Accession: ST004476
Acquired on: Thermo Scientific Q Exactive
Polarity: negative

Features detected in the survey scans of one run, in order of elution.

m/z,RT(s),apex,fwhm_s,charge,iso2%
393.650,433,1.3e5,11,-,-
406.990,433,4.2e5,22,-,-
352.989,433,7.9e5,39,-,-
137.987,433,2.4e5,21,-,-
943.013,433,2.2e5,18,2,-
679.663,433,1.2e5,5,-,-
836.341,433,1.2e5,9,-,-
517.324,434,6.1e5,23,-,-
518.988,434,3.8e5,27,-,-
514.661,434,3.1e5,22,-,-
141.030,434,1.7e5,23,-,-
501.282,434,1.2e5,7,-,-
326.487,434,4.4e5,27,-,-
425.657,434,3.6e5,20,-,-
70.965,434,2.5e5,9,-,-
143.028,434,1.6e5,24,-,-
931.758,434,2.2e5,11,-,-
836.674,435,6.6e5,21,-,-
837.340,435,6.6e5,22,-,-
783.005,435,6.4e5,24,-,-
838.671,435,6.1e5,22,-,-
487.494,435,5.9e5,24,-,-
835.343,435,4.3e5,14,-,-
605.662,435,4.1e5,19,-,-
468.980,435,2.4e5,25,-,-
781.008,435,2.3e5,13,-,-
926.343,435,2.3e5,5,-,-
904.758,435,1.6e5,14,-,-
929.760,435,1.5e5,2,-,-
784.669,435,1.3e5,9,-,-
233.950,435,1.3e5,26,-,-
943.345,435,1.3e5,25,-,-
500.322,435,9.0e5,21,-,-
836.009,435,7.6e5,24,-,-
784.337,435,5.3e5,21,-,-
543.492,435,4.8e5,27,-,-
641.663,435,4.5e5,8,-,-
839.004,435,4.4e5,26,-,-
569.994,435,3.8e5,24,-,-
944.509,435,2.8e5,11,-,-
676.333,435,2.7e5,12,-,-
502.319,435,2.7e5,8,-,-
768.000,435,2.7e5,9,-,-
176.952,435,2.4e5,35,-,-
732.664,435,2.0e5,6,-,-
947.005,435,1.8e5,20,1,-
644.326,435,1.8e5,21,-,-
747.670,435,1.5e5,7,-,-
464.486,435,1.5e5,28,-,-
769.331,435,1.3e5,7,-,-
407.323,435,1.2e5,3,-,-
195.888,435,1.2e5,3,-,-
446.320,435,1.2e5,2,-,-
695.998,435,7.9e5,22,-,-
979.346,435,4.0e5,19,-,-
730.002,435,4.0e5,7,-,-
464.320,435,3.6e5,21,-,-
70.926,435,2.6e5,3,-,-
872.674,435,2.2e5,8,-,-
72.923,435,2.1e5,3,-,-
141.973,435,1.9e5,22,-,-
782.007,435,1.9e5,26,3,-
931.259,435,1.7e5,8,-,-
696.331,435,1.6e5,11,-,-
942.680,435,1.2e5,2,-,-
534.990,435,1.2e5,9,-,-
110.917,436,9.3e5,30,-,-
252.973,436,8.9e5,28,-,-
496.993,436,7.2e5,22,-,-
785.002,436,6.9e5,22,1,-
696.664,436,5.5e5,22,-,-
146.028,436,5.2e5,7,-,-
462.323,436,4.1e5,18,-,-
980.677,436,3.8e5,19,-,-
412.981,436,3.7e5,24,-,-
461.658,436,2.9e5,7,-,-
978.015,436,2.8e5,2,-,-
657.334,436,2.7e5,12,-,-
540.497,436,1.9e5,23,-,-
625.327,436,1.9e5,7,-,-
821.003,436,1.8e5,13,-,-
984.004,436,1.7e5,5,-,-
916.511,436,1.6e5,6,-,-
805.332,436,1.5e5,14,-,-
930.261,436,1.4e5,4,-,-
733.329,436,1.2e5,4,-,-
409.486,436,1.2e5,4,-,-
429.318,436,1.2e5,4,-,-
445.987,436,7.8e5,23,-,-
426.322,436,6.8e5,21,-,-
492.486,436,5.9e5,25,-,-
277.478,436,5.1e5,25,-,-
980.012,436,4.4e5,20,-,-
697.329,436,4.3e5,8,-,-
553.990,436,4.2e5,20,-,-
642.329,436,3.8e5,20,-,-
803.336,436,3.8e5,17,-,-
946.008,436,3.7e5,5,-,-
786.334,436,3.5e5,11,-,-
178.949,436,3.2e5,35,-,-
